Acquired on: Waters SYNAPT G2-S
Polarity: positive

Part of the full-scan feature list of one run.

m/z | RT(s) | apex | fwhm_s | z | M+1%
329.002 | 213 | 4.5e2 | 11 | - | -
102.996 | 213 | 4.1e2 | 29 | - | -
228.020 | 213 | 3.8e2 | 11 | - | -
227.023 | 213 | 3.6e2 | 10 | - | -
277.019 | 214 | 1.1e3 | 10 | - | -
231.015 | 214 | 6.4e2 | 18 | - | -
297.024 | 214 | 4.7e2 | 25 | - | -
217.053 | 214 | 4.6e2 | 12 | - | -
235.043 | 214 | 4.1e2 | 7 | - | -
176.979 | 214 | 3.7e2 | 10 | - | -
237.025 | 215 | 7.6e2 | 34 | - | -
300.958 | 215 | 6.0e2 | 12 | - | -
176.039 | 215 | 5.6e2 | 11 | - | -
390.957 | 215 | 5.3e2 | 11 | - | -
354.019 | 215 | 5.0e2 | 5 | - | -
214.922 | 215 | 4.5e2 | 8 | - | -
355.028 | 215 | 4.0e2 | 9 | - | -
246.965 | 215 | 3.8e2 | 19 | - | -
312.961 | 215 | 3.8e2 | 6 | - | -
180.997 | 216 | 1.4e3 | 83 | - | -
292.983 | 216 | 7.4e2 | 8 | - | -
321.019 | 216 | 7.1e2 | 13 | - | -
376.038 | 216 | 6.3e2 | 14 | - | -
177.991 | 216 | 5.7e2 | 61 | - | -
406.925 | 216 | 4.8e2 | 8 | - | -
140.985 | 216 | 4.3e2 | 9 | - | -
134.982 | 216 | 3.6e2 | 31 | - | -
182.080 | 217 | 5.7e2 | 8 | - | -
248.943 | 217 | 5.3e2 | 14 | - | -
422.903 | 217 | 4.0e2 | 6 | - | -
143.950 | 217 | 3.7e2 | 6 | - | -
182.950 | 218 | 2.8e3 | 118 | - | -
278.991 | 218 | 8.8e2 | 7 | - | -
285.039 | 218 | 6.2e2 | 18 | - | -
116.012 | 218 | 5.6e2 | 16 | - | -
172.001 | 218 | 5.5e2 | 12 | - | -
221.009 | 218 | 5.0e2 | 48 | - | -
303.955 | 218 | 4.3e2 | 11 | - | -
130.008 | 218 | 4.0e2 | 12 | - | -
184.990 | 218 | 3.4e2 | 8 | - | -
